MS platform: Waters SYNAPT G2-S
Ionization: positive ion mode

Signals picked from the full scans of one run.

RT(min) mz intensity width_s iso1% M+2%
6.94 815.582 1.1e4 7 - -
6.96 780.958 1.3e5 6 4 -
6.96 780.758 1.2e5 6 10 -
6.96 781.159 1.0e5 6 - -
6.96 650.956 8.0e4 7 - -
6.96 650.789 7.5e4 6 81 -
6.96 780.557 5.8e4 7 49 -
6.96 781.360 5.7e4 6 - -
6.96 651.291 3.7e4 6 - -
6.96 650.622 3.6e4 7 24 -
6.96 975.963 2.0e4 6 - -
6.96 975.712 1.8e4 6 88 -
6.96 791.544 1.6e4 6 - -
6.96 803.772 1.5e4 7 - -
6.96 757.947 1.4e4 6 - -
6.96 758.147 1.3e4 6 - -
6.96 757.746 1.3e4 6 - -
6.96 791.344 1.3e4 7 28 -
6.96 803.973 1.2e4 7 - -
6.96 791.745 1.2e4 6 - -
7.02 279.121 1.7e4 386 - -
7.02 657.864 1.4e4 6 - -
7.02 658.065 1.3e4 6 - -
7.04 525.381 2.3e4 6 28 -
7.04 520.424 1.9e4 6 29 -
7.09 357.262 1.3e4 5 32 -
7.11 713.569 1.5e4 4 43 12
7.12 783.058 1.2e4 5 - -
7.14 755.529 1.2e5 5 51 -
7.14 755.277 7.7e4 5 135 -
7.14 1006.722 1.5e4 6 135 -
7.14 768.761 1.3e4 6 81 -
7.16 564.463 1.6e4 5 29 -
7.16 569.419 1.6e4 5 28 -
7.19 704.998 1.6e4 6 45 -
7.23 229.032 1.9e4 6 - -
7.24 467.327 1.5e4 5 - -
7.29 1000.718 1.6e5 6 158 -
7.29 764.509 6.0e4 6 56 -
7.29 764.256 5.7e4 6 90 -
7.29 751.025 4.6e4 6 52 -
7.29 760.514 3.9e4 6 60 -
7.29 750.774 3.0e4 7 129 -
7.29 764.005 2.8e4 6 - -
7.29 760.263 2.8e4 6 127 -
7.29 756.522 2.5e4 7 62 -
7.29 756.773 2.2e4 6 - -
7.29 927.339 1.6e4 6 146 -
7.31 205.091 5.2e5 6 12 4
7.31 430.310 3.3e5 5 22 4
7.31 164.043 1.7e5 6 11 -
7.31 163.035 3.2e4 6 - -
7.31 452.299 2.3e4 5 - -
7.31 1016.390 1.3e4 6 - -
7.34 933.344 2.7e4 5 142 -
7.34 337.224 2.0e4 44 23 -
7.34 770.506 1.5e4 3 - -
7.34 713.727 1.4e4 4 105 -
7.34 748.410 1.2e4 4 - -
7.34 855.187 1.2e4 11 - -
7.36 928.670 1.9e4 4 - -
7.38 336.217 1.8e4 48 - -
7.39 997.392 3.1e4 4 - -
7.39 213.152 2.0e4 4 - -
7.39 247.263 1.7e4 47 22 -
7.41 265.277 3.3e4 49 - -
7.43 393.306 1.3e4 4 - -
7.44 969.048 1.9e4 4 - -
7.44 926.675 1.6e4 4 - -
7.44 467.327 1.5e4 4 - -
7.44 961.317 1.3e4 5 - -
7.48 348.256 1.7e4 4 - -
7.50 862.947 3.5e4 6 - -
7.50 891.643 3.1e4 4 - -
7.50 944.586 2.7e4 4 - -
7.50 1037.245 1.7e4 4 - -
7.50 942.674 1.7e4 4 - -
7.50 864.695 1.7e4 6 - -
7.50 1038.758 1.6e4 4 108 -
7.50 1111.937 1.3e4 4 - -
7.56 1020.046 5.1e4 7 - -
7.56 887.414 2.6e4 7 - -
7.56 795.702 2.3e4 6 - -
7.56 883.159 2.1e4 9 - -
7.56 990.712 1.5e4 9 - -
7.56 1152.177 1.4e4 8 - -
7.56 1098.801 1.2e4 5 - -
7.56 887.535 1.2e4 7 - -
7.56 1016.725 1.2e4 8 - -
7.58 885.035 9.1e4 6 63 -
7.58 714.828 5.0e4 7 - -
7.58 793.810 4.5e4 9 - -
7.58 708.215 4.4e4 6 - -
7.58 1011.482 4.3e4 6 - -
7.58 714.724 3.9e4 9 - -
7.58 708.317 3.8e4 8 - -
7.58 714.525 3.7e4 8 62 -
7.58 786.914 3.4e4 8 138 -
7.58 890.043 2.5e4 7 - -
7.58 887.288 2.4e4 7 - -
7.58 690.641 2.2e4 15 - -
7.58 1016.711 2.0e4 10 - -
7.58 785.135 1.6e4 9 - -
7.58 1012.052 1.5e4 6 - -
7.58 791.809 1.5e4 10 - -
7.59 787.026 3.6e4 6 - -
7.59 708.519 3.4e4 8 - -
7.59 893.043 3.0e4 9 - -
7.59 1011.621 2.5e4 8 - -
7.59 229.158 1.5e4 13 - -
7.61 885.162 7.4e4 6 - -
7.61 892.917 6.2e4 8 91 -
7.61 708.619 5.2e4 6 - -
7.61 1011.763 5.1e4 7 - -
7.61 708.417 4.5e4 8 - -
7.61 786.804 4.1e4 6 200 -
7.61 884.909 3.6e4 8 140 -
7.61 892.798 3.0e4 8 106 -
7.61 883.035 3.0e4 9 - -
7.61 794.362 3.0e4 6 88 -
7.61 793.924 2.9e4 9 202 -
7.61 893.668 2.6e4 6 - -
7.61 790.250 2.3e4 8 - -
7.61 1009.195 2.3e4 12 - -
7.61 1020.627 2.2e4 7 - -
7.61 892.665 2.2e4 4 - -
7.61 1017.056 1.8e4 9 - -
7.61 1021.200 1.7e4 8 - -
7.61 1009.051 1.6e4 4 - -
7.63 792.029 3.3e4 6 45 -
7.63 794.141 3.1e4 9 - -
7.64 891.290 1.5e5 4 - -
7.64 792.250 1.4e5 4 - -
7.64 792.360 1.3e5 5 - -
7.64 792.138 1.1e5 4 112 -
7.64 891.162 1.1e5 7 66 -
7.64 891.414 1.1e5 6 - -
7.64 891.541 1.1e5 5 - -
7.64 792.693 8.3e4 5 27 32
7.64 713.320 7.7e4 6 - -
7.64 713.019 7.4e4 5 81 -
7.64 713.218 6.5e4 7 - -
7.64 1018.337 6.4e4 9 - -
7.64 890.914 5.9e4 5 - -
7.64 1018.479 5.9e4 5 - -
7.64 893.173 5.8e4 9 - -
7.64 1018.760 5.6e4 5 - -
7.64 887.661 5.4e4 6 - -
7.64 713.119 5.2e4 7 - -
7.64 1018.911 4.9e4 6 - -
7.64 1018.623 4.8e4 6 - -
7.64 794.031 4.6e4 5 - -
7.64 1051.713 4.6e4 3 - -
7.64 882.904 4.4e4 5 - -
7.64 713.421 4.3e4 6 73 -
7.64 785.247 4.0e4 5 - -
7.64 711.516 3.8e4 3 - -
7.64 791.915 3.7e4 5 - -
7.64 1018.194 3.6e4 5 - -
7.64 1011.908 3.5e4 6 - -
7.64 649.742 3.4e4 5 - -
7.64 714.622 3.4e4 9 - -
7.64 1018.052 3.3e4 5 32 -
7.64 889.159 3.3e4 5 - -
7.64 893.543 3.2e4 11 - -
7.64 883.291 3.0e4 5 - -
7.64 1026.334 2.8e4 4 - -
7.64 780.954 2.6e4 4 - -
7.64 712.917 2.6e4 7 - -
7.64 897.661 2.5e4 3 - -
7.64 1188.074 2.4e4 3 - -
7.64 790.358 2.4e4 4 - -
7.64 1035.754 2.4e4 12 - -
7.64 821.163 2.3e4 3 - -
7.64 1188.407 2.2e4 3 - -
7.64 701.513 2.2e4 3 - -
7.64 779.578 2.2e4 3 - -
7.64 703.615 2.1e4 5 - -
7.64 1052.472 2.1e4 3 - -
7.64 923.436 2.0e4 3 - -
7.64 897.784 2.0e4 3 - -
7.64 797.256 2.0e4 3 - -
7.64 883.419 2.0e4 5 - -
7.64 785.363 1.9e4 5 - -
7.64 715.324 1.9e4 6 - -
7.64 887.786 1.8e4 5 - -
7.64 889.036 1.7e4 6 - -
7.64 898.408 1.7e4 3 - -
7.64 663.612 1.6e4 15 - -
7.64 650.108 1.6e4 5 - -
7.64 711.622 1.6e4 3 - -
7.64 701.917 1.6e4 3 - -
7.64 821.047 1.5e4 3 - -
7.64 687.618 1.4e4 8 - -
7.66 891.036 4.6e4 8 63 -
7.66 792.583 4.3e4 7 - -
7.71 896.293 1.9e4 5 - -
7.71 1024.344 1.7e4 4 - -
7.71 897.042 1.6e4 5 - -
7.73 665.628 1.2e4 18 - -
